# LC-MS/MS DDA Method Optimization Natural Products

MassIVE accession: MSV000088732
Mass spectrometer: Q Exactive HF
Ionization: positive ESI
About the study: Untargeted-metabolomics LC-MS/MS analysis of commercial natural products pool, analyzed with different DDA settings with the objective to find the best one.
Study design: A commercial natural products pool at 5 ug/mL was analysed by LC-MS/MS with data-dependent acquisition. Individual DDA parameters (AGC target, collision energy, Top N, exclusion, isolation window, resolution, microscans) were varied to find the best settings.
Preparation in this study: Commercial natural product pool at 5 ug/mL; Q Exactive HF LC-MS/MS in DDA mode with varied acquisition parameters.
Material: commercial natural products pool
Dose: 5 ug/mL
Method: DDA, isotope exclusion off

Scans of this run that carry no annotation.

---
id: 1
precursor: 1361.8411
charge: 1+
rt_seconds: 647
MZ: [1224.8300,1134.7228,1112.7424,1225.8340,1084.7480,1206.8257,136.0873,646.4225,1196.8312,1113.7336]
abundance: [100,66,24,16,11,6,4,4,4,3]

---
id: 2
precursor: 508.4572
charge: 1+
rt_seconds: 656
MZ: [74.0970,75.1003,216.8716,57.0706,303.3084,303.3462,138.1234]
abundance: [100,19,13,6,6,5,3]

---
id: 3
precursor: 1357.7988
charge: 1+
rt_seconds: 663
MZ: [679.4028,680.4062,661.3922,662.3956,447.2720,465.2827,466.2844,448.2750,487.3039,568.3682]
abundance: [100,94,41,40,12,10,6,5,4,4]

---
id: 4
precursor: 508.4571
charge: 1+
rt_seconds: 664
MZ: [74.0970,57.0706,303.3293]
abundance: [100,11,5]

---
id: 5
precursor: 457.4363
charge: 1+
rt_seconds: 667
MZ: [74.0970,57.0705,303.3262,338.3427]
abundance: [100,11,8,5]

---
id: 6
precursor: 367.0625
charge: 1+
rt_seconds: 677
MZ: [74.0970,57.0707,183.1857,349.3192,224.2181,112.8423,253.1772,171.8879,170.9369,128.9482]
abundance: [100,11,8,7,5,4,4,4,4,4]

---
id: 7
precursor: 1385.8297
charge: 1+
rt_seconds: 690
MZ: [693.4180,694.4213,675.4074,676.4109,461.2871,479.2974,462.2904,480.3011,501.3203,581.3826]
abundance: [100,98,41,38,14,12,7,7,5,4]

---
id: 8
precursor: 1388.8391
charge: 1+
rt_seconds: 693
MZ: [694.4218,695.4243,696.4274,693.4177,676.4111,677.4130,675.4069,678.4166,462.2908,461.2875]
abundance: [100,92,49,49,41,35,19,16,12,9]

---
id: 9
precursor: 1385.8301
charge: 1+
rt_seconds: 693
MZ: [694.4216,693.4185,695.4244,676.4099,675.4077,677.4141,462.2896,461.2872,480.3015,479.2963]
abundance: [100,61,59,35,21,21,9,9,7,6]

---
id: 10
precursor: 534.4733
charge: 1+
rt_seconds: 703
MZ: [74.0970,57.0705,303.3215,144.1682,450.4308,496.0686]
abundance: [100,14,12,5,5,5]

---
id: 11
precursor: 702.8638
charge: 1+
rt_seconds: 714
MZ: [226.9515,90.9771,158.9642,216.7591,74.0969,226.9260,294.9372,362.9278,89.0597]
abundance: [100,69,58,17,5,5,5,5,3]

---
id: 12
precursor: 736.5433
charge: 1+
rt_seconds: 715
MZ: [74.0970,75.1002,57.0705,497.2703,76.0762,496.2675,303.3236,553.3340,609.3978]
abundance: [100,16,12,6,6,5,4,4,3]

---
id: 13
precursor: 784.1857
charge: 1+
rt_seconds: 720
MZ: [784.1865,74.0970,303.3395,309.3257,360.3282,68.8924,282.9998]
abundance: [100,10,7,6,5,5,4]

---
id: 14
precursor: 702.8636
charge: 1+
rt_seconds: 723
MZ: [226.9515,90.9771,158.9642,74.0970,362.9258,218.9349,294.9390]
abundance: [100,72,59,6,5,3,3]

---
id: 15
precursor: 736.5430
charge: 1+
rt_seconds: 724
MZ: [74.0970,57.0708,75.1006,303.3414,552.3330,496.2720,159.9984,549.4485,373.4509,440.2034]
abundance: [100,12,11,10,6,6,6,4,4,4]

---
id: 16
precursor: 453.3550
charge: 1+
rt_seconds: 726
MZ: [453.3547,385.1781,325.7915,74.0971,256.8058,64.9784]
abundance: [100,24,6,6,6,5]

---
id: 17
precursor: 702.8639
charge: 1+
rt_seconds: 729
MZ: [226.9514,90.9771,158.9640,362.9258]
abundance: [100,69,58,6]

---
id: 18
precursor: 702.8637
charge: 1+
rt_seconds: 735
MZ: [226.9515,90.9771,158.9641,362.9264,218.2493]
abundance: [100,71,62,6,4]

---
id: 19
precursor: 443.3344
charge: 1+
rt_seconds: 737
MZ: [443.3361,185.0302,74.0971,303.3308,277.0340,79.9061,218.8491,96.8577,61.9785]
abundance: [100,5,4,4,4,3,3,3,3]

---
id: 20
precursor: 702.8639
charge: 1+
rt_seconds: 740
MZ: [226.9514,90.9771,158.9641,362.9285]
abundance: [100,72,62,6]

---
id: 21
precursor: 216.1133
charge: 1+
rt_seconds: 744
MZ: [80.9484,172.0589,90.9771,62.9824,177.2237,66.0272,138.8791,124.9794]
abundance: [100,29,27,14,4,4,4,4]

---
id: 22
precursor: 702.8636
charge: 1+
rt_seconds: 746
MZ: [226.9515,90.9771,158.9641,362.9254]
abundance: [100,76,63,5]

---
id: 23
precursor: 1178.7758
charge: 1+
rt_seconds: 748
MZ: [226.9516,158.9642,362.9264,430.9143,90.9771,498.8993,294.9387]
abundance: [100,42,31,30,25,7,6]

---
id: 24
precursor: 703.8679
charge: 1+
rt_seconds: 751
MZ: [159.9982,90.9771,226.9513,295.9721,158.9641,227.9546,159.9686]
abundance: [100,24,23,19,18,7,4]

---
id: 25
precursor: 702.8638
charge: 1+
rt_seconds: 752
MZ: [226.9515,90.9771,158.9641,362.9254]
abundance: [100,72,62,5]

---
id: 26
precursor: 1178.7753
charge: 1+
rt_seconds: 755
MZ: [226.9516,158.9642,362.9264,430.9135,90.9771,498.8987,294.9395,566.8818]
abundance: [100,40,32,30,29,7,6,4]

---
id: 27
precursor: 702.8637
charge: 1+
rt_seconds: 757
MZ: [226.9515,90.9771,158.9641,362.9251,294.9385]
abundance: [100,67,58,5,3]

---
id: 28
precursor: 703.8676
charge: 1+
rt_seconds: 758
MZ: [159.9982,90.9772,226.9516,295.9729,158.9642,227.9545,159.9672]
abundance: [100,23,23,20,16,10,3]

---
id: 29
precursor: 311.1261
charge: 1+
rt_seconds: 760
MZ: [142.9386,311.1257,175.0337,303.3465]
abundance: [100,47,14,8]

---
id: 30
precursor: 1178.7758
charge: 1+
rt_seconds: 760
MZ: [226.9516,158.9640,362.9264,430.9132,90.9771,217.8751,294.9382,498.8997,159.9981]
abundance: [100,42,34,31,22,6,6,6,4]
